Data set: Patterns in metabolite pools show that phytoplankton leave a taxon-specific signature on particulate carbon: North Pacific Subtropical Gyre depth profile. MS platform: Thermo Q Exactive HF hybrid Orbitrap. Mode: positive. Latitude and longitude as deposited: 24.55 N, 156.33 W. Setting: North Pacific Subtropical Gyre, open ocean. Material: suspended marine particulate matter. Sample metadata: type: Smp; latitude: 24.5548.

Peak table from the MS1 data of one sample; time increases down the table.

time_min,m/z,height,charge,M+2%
0.86,370.802,4.1e4,-,-
0.86,90.056,3.7e4,-,-
0.86,98.919,3.3e4,-,-
0.87,228.924,1.6e5,-,-
0.87,160.023,7.1e4,-,-
0.87,118.972,6.0e4,-,-
0.87,293.962,3.9e4,-,-
0.87,214.116,3.8e4,-,-
0.87,237.021,3.4e4,-,-
0.87,369.051,2.0e5,-,-
0.87,413.015,4.9e4,-,-
0.87,272.866,4.2e4,-,-
0.87,214.907,3.4e4,-,-
0.88,195.025,1.5e5,-,-
0.88,391.033,1.2e5,-,-
0.88,148.028,6.5e4,-,-
0.88,168.088,6.4e4,-,-
0.88,139.076,4.5e4,-,-
0.89,175.119,2.6e5,-,-
0.89,144.605,1.7e5,-,-
0.89,195.088,8.4e4,-,-
0.89,168.102,7.3e4,-,-
0.89,270.929,5.3e4,-,-
0.89,161.096,5.1e4,-,-
0.89,211.003,4.1e4,-,-
0.89,219.048,1.8e5,-,-
0.89,223.064,8.8e4,-,-
0.89,134.967,4.7e4,-,-
0.89,159.011,4.6e4,-,-
0.89,172.009,4.5e4,-,-
0.89,371.102,4.1e4,-,-
0.89,118.069,3.9e4,-,-
0.89,143.107,3.7e4,-,-
0.89,111.081,3.6e4,-,-
0.89,125.060,3.1e4,-,-
0.90,189.074,3.9e5,-,-
0.90,172.088,2.6e5,-,-
0.90,156.949,1.9e5,-,-
0.90,251.653,1.9e5,-,-
0.90,105.004,1.3e5,-,-
0.90,218.139,6.6e4,-,-
0.90,115.076,4.0e4,-,-
0.90,141.091,4.0e4,-,-
0.90,300.076,3.9e4,-,-
0.90,228.135,3.8e5,-,-
0.90,131.071,3.7e5,-,-
0.90,190.144,3.5e5,-,-
0.90,172.133,3.4e5,-,-
0.90,244.130,3.3e5,-,-
0.90,133.099,3.0e5,-,-
0.90,212.129,2.4e5,-,-
0.90,245.156,2.3e5,-,-
0.90,307.084,2.2e5,-,-
0.90,348.071,2.1e5,-,-
0.90,332.076,1.8e5,-,-
0.90,222.656,1.6e5,-,-
0.90,370.053,1.4e5,-,-
0.90,169.097,1.3e5,-,-
0.90,102.128,1.2e5,-,-
0.90,246.156,9.8e4,-,-
0.90,230.150,8.3e4,-,-
0.90,201.639,7.3e4,-,-
0.90,194.632,7.0e4,-,-
0.90,201.627,6.8e4,-,-
0.90,247.494,6.5e4,-,-
0.90,123.117,6.2e4,-,-
0.90,187.108,6.0e4,-,-
0.90,209.637,5.1e4,-,-
0.90,196.097,4.8e4,-,-
0.90,213.284,4.6e4,-,-
0.90,185.154,4.0e4,-,-
0.90,144.138,3.7e4,-,-
0.90,209.154,3.5e4,-,-
0.91,204.079,3.3e5,-,-
0.91,184.134,2.8e5,-,-
0.91,182.118,2.1e5,-,-
0.91,180.124,2.1e5,-,-
0.91,182.068,1.9e5,-,-
0.91,130.050,1.7e5,-,-
0.91,110.061,1.7e5,-,-
0.91,126.067,1.4e5,-,-
0.91,208.635,1.3e5,-,-
0.91,242.150,1.2e5,-,-
0.91,188.121,1.0e5,-,-
0.91,345.046,8.5e4,-,-
0.91,178.087,8.4e4,-,-
0.91,183.077,8.3e4,-,-
0.91,246.182,8.0e4,-,-
0.91,223.640,7.2e4,-,-
0.91,216.645,6.5e4,-,-
0.91,177.132,5.2e4,-,-
0.91,252.151,5.0e4,-,-
0.91,214.901,4.2e4,-,-
0.91,114.055,3.9e4,-,-
0.91,258.145,3.7e5,-,-
0.91,163.123,3.3e5,-,-
0.91,260.197,1.5e5,-,-
0.91,116.053,1.3e5,-,-
0.91,137.059,1.1e5,-,-
0.91,195.129,1.1e5,-,-
